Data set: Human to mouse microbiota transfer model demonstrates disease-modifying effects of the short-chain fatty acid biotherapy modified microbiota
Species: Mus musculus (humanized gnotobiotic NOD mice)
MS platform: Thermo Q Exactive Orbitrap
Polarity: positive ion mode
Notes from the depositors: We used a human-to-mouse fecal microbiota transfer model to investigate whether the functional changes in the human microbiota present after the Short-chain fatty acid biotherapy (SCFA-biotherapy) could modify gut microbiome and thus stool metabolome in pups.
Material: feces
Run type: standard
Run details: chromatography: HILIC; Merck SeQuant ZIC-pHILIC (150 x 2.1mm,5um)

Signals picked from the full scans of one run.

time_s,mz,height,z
1601,96.957,8.7e5,-
1607,87.100,9.9e5,1
1615,250.051,1.6e6,-
1624,234.078,4.6e6,1
1624,333.147,1.0e6,1
1625,140.997,9.1e5,-
1626,317.173,3.8e6,1
1627,221.118,1.7e6,1
1627,294.207,1.7e6,1
1627,277.180,1.4e6,1
1627,104.071,1.3e6,1
1627,203.107,1.1e6,1
1628,165.055,3.2e6,1
1628,161.096,2.6e6,1
1628,183.066,2.6e6,1
1628,196.955,2.2e6,-
1628,312.217,1.4e6,1
1628,123.044,8.6e5,1
1629,102.091,2.4e6,1
1629,296.222,1.4e6,1
1629,103.087,8.6e5,-
1630,212.095,9.5e7,1
1630,274.932,1.3e6,-
1630,171.113,3.1e6,-
1632,313.984,1.1e6,-
1634,194.085,9.5e5,-
1634,131.118,7.5e5,-
1635,194.118,2.1e6,-
1638,349.265,1.3e6,2
1643,313.176,8.4e5,-
1644,177.055,3.9e6,-
1644,340.327,1.3e6,-
1644,199.170,1.2e6,-
1644,105.034,8.0e5,-
1644,144.139,3.6e6,1
1644,343.154,2.5e6,1
1644,152.071,1.6e6,-
1644,238.144,1.6e6,-
1644,234.186,1.6e6,-
1644,254.175,1.3e6,-
1644,338.342,1.3e6,-
1644,304.249,1.2e6,-
1644,462.351,1.2e6,-
1644,212.165,1.1e6,-
1644,329.006,1.0e6,-
1644,401.247,1.0e6,-
1644,292.190,9.4e5,-
1644,194.154,8.3e5,-
1644,271.202,7.9e5,-
1645,278.213,4.1e6,-
1645,223.097,3.9e6,-
1645,279.159,3.7e6,-
1645,238.181,1.9e6,-
1645,256.155,1.3e6,-
1645,155.118,1.3e6,-
1645,171.150,1.0e6,-
1645,353.207,8.4e5,-
1645,187.145,8.0e5,-
1646,105.070,1.1e7,-
1646,497.338,4.6e6,1
1646,343.295,1.5e6,-
1646,275.176,1.1e6,-
1646,227.140,8.7e5,-
1646,201.186,8.2e5,-
1647,276.196,5.0e7,1
1647,149.024,5.2e6,1
1647,340.294,1.9e6,-
1647,192.139,1.6e6,-
1647,453.397,1.4e6,-
1647,243.207,1.3e6,-
1647,340.316,1.3e6,-
1647,272.259,1.2e6,-
1647,215.176,1.1e6,-
1647,327.009,9.4e5,-
1647,379.238,8.6e5,-
1647,462.851,7.6e5,-
1648,239.128,1.2e7,1
1648,163.076,1.0e7,1
1648,169.098,6.9e6,1
1648,158.154,5.2e6,1
1648,400.245,4.8e6,-
1648,383.218,3.4e6,-
1648,415.297,1.7e6,-
1648,253.192,1.5e6,-
1648,234.134,1.3e6,-
1648,295.238,1.2e6,-
1648,197.129,1.1e6,-
1648,208.170,1.0e6,-
1648,166.087,8.8e5,-
1648,253.180,8.5e5,-
1648,186.186,7.8e5,-
1648,214.181,7.6e5,-
1648,142.123,7.5e5,-
1649,453.344,2.3e8,1
1649,227.176,1.3e8,1
1649,470.371,4.7e7,1
1649,228.196,4.1e6,1
1649,222.149,3.4e6,1
1649,172.134,3.2e6,-
1649,360.181,2.7e6,1
1649,220.134,2.2e6,-
1649,114.091,2.0e6,-
1649,209.165,1.6e6,-
1649,393.313,1.4e6,-
1649,149.118,1.0e6,-
1649,224.165,9.1e5,-
1650,86.096,4.1e6,1
1650,316.189,1.5e6,-
1650,207.160,1.4e6,-
1650,228.232,1.3e6,-
1650,365.207,1.0e6,-
1651,200.201,6.3e6,1
1651,172.170,2.4e6,-
1651,217.108,2.3e6,-
1651,85.064,1.2e6,-
1651,150.113,1.1e6,-
1651,210.186,7.9e5,-
1651,279.216,7.9e5,-
1652,340.336,2.2e6,-
1652,340.193,2.2e6,-
1652,229.182,1.3e6,-
1652,405.199,1.2e6,-
1652,453.258,1.1e6,-
1652,100.112,1.0e6,-
1653,277.230,2.2e6,-
1654,340.761,1.7e8,2
1654,453.846,7.4e6,1
1654,312.265,3.5e6,1
1654,340.303,2.7e6,-
1654,453.410,1.7e6,-
1654,85.064,1.3e6,-
1654,154.123,8.2e5,-
1655,696.539,1.1e7,1
1655,456.352,1.6e6,-
1655,337.198,7.7e5,-
1655,679.512,8.0e7,1
1655,351.251,4.8e6,2
1655,701.494,3.7e6,-
1655,227.678,3.2e6,-
1655,475.325,2.4e6,-
1655,453.292,1.4e6,-
1656,340.260,4.1e8,1
1656,86.096,4.3e6,-
1656,123.055,1.2e6,-
1657,213.178,8.3e5,-
1658,236.074,8.4e5,-
1659,340.226,2.3e6,-
1659,340.805,1.0e6,-
1660,340.337,1.6e6,-
1660,340.194,1.4e6,-
1660,348.263,1.3e6,-
1660,248.165,9.1e5,-
1661,86.096,5.3e6,-
1661,225.196,3.4e6,-
1661,702.496,1.7e6,-
1661,698.544,1.3e6,-
1664,331.254,2.6e6,-
1664,180.102,1.3e6,-
1667,453.450,1.1e6,-
1667,340.832,1.1e6,-
1671,218.154,8.1e5,-
1672,340.718,1.0e6,-
1673,340.193,1.7e6,-
1673,198.005,1.1e6,-
1678,86.097,6.7e6,-
1678,340.180,1.3e6,2
1679,276.728,5.4e6,-
1679,340.204,1.9e6,-
1679,340.805,1.0e6,-
1682,331.756,1.1e6,-
1684,86.097,6.8e6,-
1685,340.328,1.2e6,-
1687,340.189,1.3e6,-
1692,340.718,9.7e5,-
1692,122.087,7.7e5,-
1696,106.073,5.3e6,-
1699,86.097,6.7e6,-
1702,146.981,1.2e6,-
1702,122.087,8.9e5,-
1704,122.106,8.7e5,-
1707,105.070,5.4e7,-
1709,340.328,9.5e5,-
1709,112.087,9.1e5,-
1714,122.097,1.1e8,1
1714,86.097,7.0e6,-
1715,103.054,1.6e6,-
1717,118.065,3.1e6,-
1725,86.097,6.2e6,-
1726,146.097,1.8e6,-
1731,122.111,1.0e6,-
1731,122.080,7.7e5,-
1756,151.033,1.9e6,1
1818,103.087,8.2e5,-
